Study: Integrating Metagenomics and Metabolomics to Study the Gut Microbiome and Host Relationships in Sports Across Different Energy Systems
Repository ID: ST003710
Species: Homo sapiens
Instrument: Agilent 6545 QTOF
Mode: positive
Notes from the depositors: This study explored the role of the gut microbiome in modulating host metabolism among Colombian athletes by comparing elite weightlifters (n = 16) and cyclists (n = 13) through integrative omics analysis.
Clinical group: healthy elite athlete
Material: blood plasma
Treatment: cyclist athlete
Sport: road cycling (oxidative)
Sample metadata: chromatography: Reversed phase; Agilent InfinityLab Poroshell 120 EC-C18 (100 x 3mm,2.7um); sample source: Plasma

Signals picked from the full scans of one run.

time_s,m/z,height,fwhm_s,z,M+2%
15,100.932,1.3e3,6,-,-
21,75.973,1.3e3,11,-,-
23,116.973,1.6e3,10,-,-
27,73.938,1.3e3,9,-,-
31,77.008,1.9e3,4,-,-
32,68.999,8.2e3,3,-,-
32,832.753,4.6e3,5,-,-
32,88.990,3.6e3,4,-,-
33,110.071,7.0e3,3,-,-
33,959.965,6.1e3,4,-,-
35,191.041,9.7e3,4,-,-
35,80.948,8.1e3,6,-,-
35,82.945,3.2e3,5,-,-
35,96.939,1.8e3,6,-,-
36,412.973,9.8e3,3,-,-
37,390.991,1.0e4,4,-,-
37,454.957,6.7e3,4,-,-
37,279.057,6.2e3,3,-,-
37,146.118,5.9e3,3,-,-
37,132.004,3.0e3,3,-,-
37,365.106,2.3e3,3,-,-
37,345.984,1.5e3,3,-,-
38,959.197,7.6e3,3,1,-
38,130.050,4.0e3,13,-,-
38,683.077,3.4e3,4,-,-
38,258.111,2.9e3,4,-,-
38,271.091,2.7e3,3,-,-
38,225.084,1.7e3,5,-,-
38,704.046,1.6e3,3,-,-
38,405.947,1.4e3,5,-,-
38,720.017,1.3e3,4,-,-
39,974.155,8.7e3,4,1,18
39,116.071,6.2e3,9,-,-
39,682.064,5.3e3,4,-,-
39,485.360,4.2e3,4,-,-
39,118.097,3.7e3,6,-,-
39,133.081,3.7e3,12,-,-
39,241.155,2.5e3,3,-,-
39,141.041,2.4e3,3,-,-
39,101.059,2.2e3,10,-,-
39,115.070,2.2e3,11,-,-
39,118.117,1.9e3,5,-,-
39,248.113,1.5e3,9,-,-
40,136.076,8.6e3,4,-,-
40,316.118,8.0e3,7,-,-
40,104.071,7.0e3,10,1,-
40,915.227,6.6e3,5,1,15
40,294.133,6.5e3,12,1,-
40,134.045,6.1e3,10,-,-
40,123.044,5.9e3,4,-,-
40,88.039,5.8e3,11,-,-
40,188.079,5.7e3,11,-,-
40,990.128,4.5e3,5,1,-
40,119.049,4.4e3,4,-,-
40,698.037,4.3e3,4,1,-
40,133.091,3.9e3,7,-,-
40,607.160,3.7e3,7,1,-
40,923.218,2.8e3,4,1,-
40,203.103,2.6e3,7,-,-
40,937.209,2.2e3,5,1,-
40,133.100,2.2e3,12,-,-
40,383.965,1.8e3,7,-,-
40,158.045,1.7e3,5,-,-
40,115.079,1.7e3,8,-,-
40,162.090,1.6e3,10,-,-
40,899.251,1.5e3,7,-,-
41,676.053,8.3e3,7,1,15
41,968.144,8.0e3,6,1,18
41,901.237,7.6e3,7,1,14
41,609.149,4.0e3,10,1,-
41,324.001,3.8e3,6,-,-
41,142.050,3.5e3,12,-,-
41,928.195,3.4e3,8,1,-
41,100.040,3.2e3,5,-,-
41,146.045,2.5e3,11,-,-
41,636.104,2.4e3,8,1,-
41,641.109,2.0e3,9,-,-
41,1005.082,1.7e3,6,1,-
41,950.176,1.4e3,7,-,-
42,187.072,8.9e3,8,-,-
42,264.989,2.3e3,7,-,-
42,129.066,2.0e3,13,-,-
43,983.103,3.4e3,10,1,23
43,287.055,2.4e3,11,-,-
43,97.076,2.3e3,12,-,-
43,143.081,2.1e3,10,-,-
43,872.184,1.7e3,8,1,-
43,300.024,1.4e3,29,-,-
43,580.095,1.3e3,10,-,-
43,271.051,1.3e3,17,-,-
44,161.088,7.7e3,4,-,-
44,189.087,3.9e3,17,-,-
44,116.060,1.8e3,8,-,-
44,662.060,1.6e3,13,-,-
44,296.106,1.5e3,10,-,-
45,235.093,7.7e3,14,1,-
45,639.105,7.7e3,13,1,-
45,87.064,3.1e3,9,-,-
45,959.321,2.8e3,7,1,-
45,71.940,2.6e3,10,-,-
45,171.022,2.0e3,7,-,-
45,99.092,1.9e3,16,-,-
45,289.061,1.5e3,19,-,-
45,642.107,1.3e3,10,-,-
46,98.984,6.3e3,17,-,-
46,342.015,1.6e3,17,-,-
46,647.022,1.3e3,18,-,-
47,224.128,6.3e3,7,1,-
47,133.032,5.8e3,3,-,-
47,96.019,5.0e3,4,-,-
47,112.100,4.3e3,24,-,-
47,284.081,2.3e3,4,-,-
47,349.018,2.2e3,16,-,-
47,691.012,2.1e3,43,-,-
47,82.945,1.9e3,7,-,-
47,139.003,1.9e3,5,-,-
47,187.018,1.6e3,6,-,-
47,325.113,1.5e3,8,-,-
47,199.017,1.5e3,26,-,-
47,105.013,1.5e3,5,-,-
47,350.018,1.4e3,11,-,-
47,368.999,1.4e3,23,-,-
47,98.097,1.3e3,12,-,-
47,130.087,1.3e3,10,-,-
48,248.149,5.2e3,3,-,-
48,111.008,4.5e3,4,-,-
48,243.006,4.5e3,21,1,-
48,692.018,3.4e3,31,-,-
48,229.998,2.2e3,13,-,-
48,344.014,1.9e3,6,-,-
48,113.009,1.8e3,6,-,-
48,367.991,1.7e3,10,-,-
48,351.013,1.7e3,13,-,-
48,150.078,1.6e3,4,-,-
48,318.059,1.4e3,23,-,-
48,127.037,1.3e3,6,-,-
48,258.030,1.3e3,23,-,-
49,118.065,9.9e3,4,-,-
49,107.049,7.7e3,4,-,-
49,103.055,7.7e3,5,-,-
49,109.065,7.2e3,5,-,-
49,527.084,6.0e3,4,-,-
49,108.081,6.0e3,4,-,-
49,182.081,5.8e3,4,-,-
49,241.155,4.9e3,11,-,-
49,137.059,4.0e3,4,-,-
49,819.174,4.0e3,4,-,-
49,307.114,1.3e3,3,-,-
50,105.044,2.9e3,4,-,-
50,91.054,2.0e3,6,-,-
50,136.931,1.9e3,10,-,-
51,136.098,3.8e3,6,-,-
51,90.903,1.8e3,14,-,-
51,231.055,1.5e3,21,-,-
53,113.107,1.4e3,20,-,-
53,163.018,1.3e3,4,-,-
54,136.039,5.3e3,5,1,-
54,154.050,4.3e3,5,-,-
54,108.044,3.5e3,6,-,-
54,110.060,1.9e3,5,-,-
54,105.013,1.7e3,4,-,-
54,145.008,1.4e3,6,-,-
55,276.144,6.8e3,5,1,-
55,113.964,3.1e3,25,-,-
55,133.007,2.5e3,5,-,-
55,257.113,2.2e3,6,-,-
56,477.104,5.3e3,7,1,-
56,636.271,1.5e3,5,-,-
57,142.087,3.7e3,7,-,-
57,798.325,1.4e3,4,-,-
57,86.096,1.4e3,13,-,-
58,170.914,1.7e3,13,-,-
58,70.065,1.7e3,5,-,-
58,111.092,1.3e3,32,-,-
59,174.009,2.8e3,16,-,-
59,85.028,2.4e3,6,-,-
59,693.023,1.9e3,19,-,-
59,119.089,1.8e3,10,-,-
59,115.979,1.4e3,25,-,-
59,86.070,1.3e3,12,-,-
60,144.102,2.9e3,5,-,-
60,159.065,2.5e3,7,-,-
61,262.165,4.6e3,6,1,-
61,114.085,2.6e3,25,-,-
61,161.076,2.2e3,5,-,-
63,166.072,1.9e3,6,-,-
65,157.006,2.4e3,12,-,-
68,353.266,1.4e3,7,-,-
70,151.062,4.9e3,6,-,-
72,117.935,1.4e3,6,-,-
73,114.066,2.7e3,23,-,-
74,121.073,1.3e3,24,-,-
76,181.097,1.3e3,5,-,-
78,367.150,1.7e3,5,-,-
78,102.013,1.4e3,4,-,-
79,240.102,2.6e3,7,-,-
79,174.055,2.0e3,4,-,-
80,120.044,3.4e3,7,-,-
81,146.060,4.8e3,7,-,-
81,112.050,3.7e3,7,-,-
81,117.057,1.9e3,9,-,-
82,136.076,3.9e3,7,-,-
82,121.064,3.8e3,8,-,-
82,104.070,2.1e3,8,-,-
82,101.079,2.1e3,4,-,-
83,95.049,8.6e3,6,1,-
83,105.045,7.6e3,6,-,-
83,102.047,7.1e3,6,-,-
83,131.049,5.8e3,7,-,-
83,121.105,4.6e3,6,-,-
83,105.070,4.4e3,6,-,-
83,511.088,2.7e3,5,-,-
83,149.060,2.3e3,6,-,-
83,104.077,2.2e3,6,-,-
83,106.048,1.3e3,6,-,-
83,101.039,1.3e3,5,-,-
84,121.096,4.8e3,6,1,-
84,79.055,2.5e3,5,-,-
84,121.114,2.1e3,6,-,-
84,119.090,1.4e3,23,-,-
86,132.098,2.5e3,19,-,-
87,122.054,1.4e3,10,-,-
91,315.113,2.6e3,22,1,-
91,75.945,2.5e3,23,-,-
91,85.945,2.2e3,18,-,-
91,100.957,1.3e3,21,-,-
93,98.962,2.7e3,10,-,-
96,60.987,7.6e3,388,-,-
99,220.118,1.9e3,5,-,-
101,290.160,4.7e3,8,1,-
102,160.085,6.4e3,35,-,-
102,105.935,6.3e3,113,-,-
102,87.924,1.5e3,17,-,-
103,88.932,7.1e3,125,-,-
103,70.942,2.5e3,8,-,-
106,180.088,4.6e3,7,1,-
106,93.984,2.3e3,7,-,-
106,384.115,2.0e3,8,-,-
106,156.974,1.4e3,10,-,-
109,87.924,2.3e3,7,-,-
112,232.154,3.8e3,7,-,-
118,143.119,1.3e3,5,-,-
119,232.155,4.3e3,7,1,-
119,98.060,3.7e3,6,-,-
120,74.061,1.3e3,12,-,-
122,97.008,1.9e3,19,-,-
125,106.942,3.4e3,17,-,-
125,102.947,1.7e3,4,-,-
126,72.946,2.6e3,99,-,-
126,959.965,1.3e3,26,-,-
128,135.044,4.7e3,125,-,-
128,67.998,1.4e3,24,-,-
129,195.113,4.7e3,6,-,-
130,132.078,1.8e3,21,-,-
137,122.054,1.6e3,14,-,-
138,117.935,1.6e3,36,-,-
142,99.959,1.4e3,9,-,-
143,276.180,1.7e3,6,-,-
146,189.112,2.3e3,6,-,-
147,131.070,7.7e3,4,-,-
147,189.100,5.6e3,5,-,-
147,116.049,5.1e3,4,-,-
147,127.054,4.8e3,5,-,-
147,463.107,3.0e3,4,-,-
147,141.057,2.9e3,5,-,-
147,550.099,2.8e3,6,1,-
147,105.070,2.7e3,6,-,-
147,77.039,2.7e3,6,-,-
147,409.187,2.2e3,5,1,-
147,128.050,2.1e3,6,-,-
147,140.049,1.8e3,5,-,-
147,145.096,1.8e3,5,-,-
147,145.107,1.7e3,4,-,-
147,464.109,1.7e3,4,-,-
147,116.071,1.6e3,6,-,-
147,243.054,1.3e3,9,-,-
147,227.080,1.3e3,4,-,-
148,103.054,5.6e3,6,-,-
148,157.076,2.8e3,5,-,-
148,158.084,2.3e3,5,-,-
148,637.234,2.0e3,4,-,-
148,128.061,2.0e3,3,-,-
148,754.191,1.6e3,4,-,-
148,91.054,1.6e3,8,-,-
148,147.097,1.3e3,4,-,-
151,89.940,2.4e3,45,-,-
151,133.068,1.3e3,9,-,-
152,304.175,4.0e3,4,-,-
154,959.965,1.6e3,25,-,-
154,84.937,1.4e3,11,-,-
155,160.085,1.8e3,38,-,-
157,222.113,1.9e3,14,-,-
159,276.180,1.3e3,4,-,-
160,261.145,1.8e3,4,-,-
162,485.359,1.6e3,22,-,-
163,132.045,1.9e3,5,-,-
164,173.039,1.3e3,6,-,-
166,87.925,1.5e3,9,-,-
166,157.045,1.3e3,6,-,-
166,162.055,1.3e3,4,-,-
167,275.048,2.0e3,4,-,-
167,146.060,1.7e3,5,-,-
168,128.050,1.6e3,4,-,-
168,165.055,1.4e3,19,-,-
170,302.196,1.6e3,14,-,-
170,123.117,1.5e3,12,-,-
170,225.131,1.4e3,8,-,-
170,244.154,1.4e3,5,-,-
172,102.091,3.0e3,18,1,-
173,316.175,2.0e3,3,-,-
174,86.060,1.7e3,4,-,-
177,170.060,9.4e3,5,1,-
177,142.065,6.4e3,5,-,-
177,115.054,4.6e3,5,-,-
177,160.075,2.5e3,10,-,-
177,189.089,1.8e3,7,-,-
177,189.100,1.7e3,5,-,-
177,269.125,1.7e3,4,-,-
178,117.057,5.2e3,4,-,-
178,117.070,3.1e3,5,-,-
178,103.054,1.6e3,9,-,-
178,130.065,1.6e3,4,-,-
181,317.149,1.3e3,6,-,-
182,120.081,2.3e3,4,-,-
182,197.129,2.3e3,4,-,-
186,128.950,1.3e3,8,-,-
187,246.170,6.7e3,4,-,-
187,187.096,1.5e3,4,-,-
187,97.952,1.4e3,10,-,-
188,70.942,2.9e3,30,-,-
189,99.958,1.6e3,53,-,-
192,316.175,2.2e3,4,-,-
193,123.117,1.8e3,12,-,-
193,302.197,1.6e3,12,-,-
194,105.045,4.9e3,4,-,-
194,95.049,3.0e3,4,-,-
194,112.100,1.9e3,10,-,-
195,402.212,1.3e3,9,-,-
196,202.108,2.8e3,10,-,-
197,102.091,3.5e3,12,-,-
200,136.076,7.2e3,5,-,-
200,265.118,6.2e3,4,1,-
200,129.066,3.8e3,4,-,-
200,102.055,1.9e3,11,-,-
201,303.074,5.4e3,4,1,-
201,147.077,4.7e3,4,-,-
201,84.045,4.0e3,4,-,-
203,174.185,2.0e3,20,-,-
208,318.192,8.6e3,3,-,-
213,340.260,1.7e3,15,-,-
216,599.391,2.1e3,6,-,-
216,103.054,1.3e3,4,-,-
217,146.060,3.1e3,4,-,-
217,91.956,1.3e3,14,-,-
219,371.228,2.2e3,9,-,-
219,388.254,1.8e3,5,-,-
220,98.984,1.5e3,6,-,-
221,959.964,1.3e3,26,1,-
223,79.006,1.4e3,60,-,-
227,346.009,5.3e3,5,-,-
227,347.016,2.2e3,6,-,-
227,163.007,2.0e3,4,-,-
227,196.989,1.7e3,4,-,-
227,197.039,1.6e3,4,-,-
227,317.056,1.4e3,13,-,-
227,178.979,1.3e3,6,-,-
228,194.973,3.4e3,4,-,-
228,179.987,2.8e3,4,-,-
228,599.391,2.5e3,7,1,-
228,787.403,2.4e3,4,-,-
228,121.072,1.6e3,159,-,-
228,201.161,1.4e3,5,-,-
228,108.057,1.4e3,4,-,-
228,164.016,1.3e3,6,-,-
228,220.055,1.3e3,4,-,-
231,106.992,2.9e3,8,-,-
234,432.280,3.7e3,4,1,-
234,415.253,2.5e3,4,-,-
234,173.107,2.1e3,14,-,-
235,302.197,1.4e3,6,-,-
239,102.947,1.6e3,6,-,-
241,174.185,1.6e3,4,-,-
244,130.066,2.2e3,8,-,-
247,459.281,2.1e3,4,-,-
248,476.306,6.0e3,5,-,-
250,122.053,1.4e3,10,-,-
251,699.407,5.2e3,7,1,12
251,117.935,1.5e3,4,-,-
252,350.208,1.7e3,4,2,-
254,453.344,7.4e3,5,1,-
255,222.032,8.8e3,3,-,-
255,281.105,6.3e3,3,-,-
255,180.021,5.1e3,4,-,-
255,224.029,3.0e3,4,-,-
256,117.057,1.4e3,4,-,-
257,148.076,1.5e3,4,-,-
258,144.066,2.7e3,4,-,-
258,301.116,1.9e3,4,-,-
258,112.099,1.6e3,16,-,-
258,84.937,1.3e3,6,-,-
